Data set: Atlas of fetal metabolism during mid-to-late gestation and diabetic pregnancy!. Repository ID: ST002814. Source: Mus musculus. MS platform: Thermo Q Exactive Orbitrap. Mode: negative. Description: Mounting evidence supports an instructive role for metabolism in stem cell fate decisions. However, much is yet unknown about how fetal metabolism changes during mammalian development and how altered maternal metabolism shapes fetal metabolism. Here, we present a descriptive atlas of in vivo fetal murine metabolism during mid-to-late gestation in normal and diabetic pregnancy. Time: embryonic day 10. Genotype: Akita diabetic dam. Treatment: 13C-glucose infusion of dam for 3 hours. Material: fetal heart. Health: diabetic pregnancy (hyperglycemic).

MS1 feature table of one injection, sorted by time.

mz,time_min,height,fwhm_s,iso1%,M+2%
598.1433,5.78,2.9e4,13,-,-
621.2110,5.78,2.5e4,53,-,-
187.1244,5.78,2.5e4,28,-,-
221.0303,5.78,2.1e4,35,-,-
293.1750,5.78,2.0e4,54,-,-
155.0699,5.78,2.0e4,35,-,-
126.0016,5.78,1.8e4,37,-,-
215.0086,5.78,1.6e4,28,-,-
284.0143,5.78,1.6e4,15,-,-
125.0341,5.78,1.5e4,22,-,-
124.0059,5.83,3.8e5,47,-,-
93.0436,5.83,1.3e5,47,-,-
215.0548,5.83,1.1e5,41,-,-
182.9375,5.83,8.9e4,28,-,-
217.0706,5.83,7.5e4,47,-,-
352.0637,5.83,6.1e4,31,-,-
125.0957,5.83,5.1e4,25,-,-
329.0867,5.83,4.9e4,38,-,-
398.0988,5.83,3.9e4,18,-,-
312.1012,5.83,3.8e4,38,-,-
424.0742,5.83,2.9e4,12,-,-
121.0244,5.83,2.7e4,41,-,-
151.0246,5.83,2.7e4,38,-,-
230.0094,5.83,2.6e4,12,-,-
184.9341,5.83,2.5e4,41,-,-
425.1039,5.83,2.4e4,12,-,-
195.0288,5.83,2.3e4,28,-,-
185.1535,5.83,2.1e4,66,-,-
261.0971,5.83,2.1e4,28,-,-
237.0395,5.83,2.0e4,51,-,-
373.0017,5.88,1.3e5,22,-,-
374.1015,5.88,1.1e5,22,26,-
356.0911,5.88,7.6e4,22,-,-
502.1207,5.88,7.2e4,16,-,-
114.0413,5.88,6.0e4,25,-,-
296.0724,5.88,5.8e4,19,-,-
168.0765,5.88,5.7e4,35,-,-
165.0754,5.88,5.5e4,35,-,-
193.0495,5.88,4.8e4,41,-,-
193.0342,5.88,4.6e4,41,-,-
294.9924,5.88,4.2e4,22,-,-
277.1284,5.88,4.0e4,19,-,-
114.0504,5.88,3.6e4,25,-,-
114.0579,5.88,2.7e4,25,-,-
613.1791,5.88,2.6e4,16,-,-
247.1177,5.88,2.5e4,35,-,-
222.0260,5.88,2.2e4,19,-,-
170.0810,5.88,2.2e4,69,-,-
230.0197,5.88,1.6e4,51,-,-
402.0921,5.93,1.3e5,19,-,-
187.1074,5.93,6.0e4,31,-,-
140.9848,5.93,5.3e4,38,-,-
192.0866,5.93,4.3e4,25,-,-
245.1023,5.93,3.9e4,51,-,-
784.1478,5.93,3.5e4,19,-,-
182.9300,5.93,3.0e4,48,-,-
116.9581,5.93,2.7e4,66,-,-
160.0389,5.93,2.0e4,41,-,-
225.0757,5.93,1.8e4,41,-,-
204.0867,5.93,1.8e4,29,-,-
166.0212,5.93,1.8e4,64,-,-
125.0593,5.93,1.6e4,41,-,-
105.0178,5.99,3.9e5,44,-,-
132.0287,5.99,2.1e5,35,-,-
143.0335,5.99,1.8e5,54,-,-
170.9955,5.99,1.8e5,38,-,-
140.0702,5.99,8.3e4,54,-,-
206.0455,5.99,8.1e4,41,-,-
152.0199,5.99,7.6e4,35,-,-
242.0399,5.99,7.5e4,25,-,-
212.0223,5.99,5.4e4,35,-,-
282.0835,5.99,4.8e4,32,-,-
183.0284,5.99,4.6e4,41,-,-
420.1429,5.99,4.4e4,38,-,-
114.0588,5.99,3.8e4,25,-,-
184.9882,5.99,3.0e4,44,-,-
131.0699,5.99,2.9e4,61,-,-
377.1404,5.99,2.7e4,35,-,-
182.0195,5.99,2.6e4,38,-,-
180.0920,5.99,2.5e4,19,-,-
163.0386,5.99,2.4e4,32,-,-
121.0637,5.99,2.4e4,76,-,-
135.0333,5.99,2.4e4,16,-,-
205.0814,5.99,2.1e4,19,-,-
602.2403,5.99,2.1e4,16,-,-
195.0399,5.99,2.0e4,19,-,-
201.0867,5.99,1.8e4,19,-,-
298.0591,5.99,1.8e4,35,-,-
203.0201,5.99,1.8e4,22,-,-
192.0498,5.99,1.7e4,22,-,-
149.0593,5.99,1.7e4,38,-,-
310.1286,5.99,1.6e4,22,-,-
166.9560,5.99,1.5e4,32,-,-
202.0473,6.04,3.1e5,25,9,-
391.1533,6.04,3.0e5,25,17,-
383.1211,6.04,1.9e5,19,19,-
151.0597,6.04,1.6e5,22,-,-
154.0242,6.04,9.1e4,54,-,-
413.1348,6.04,7.6e4,25,-,-
250.0357,6.04,6.1e4,41,-,-
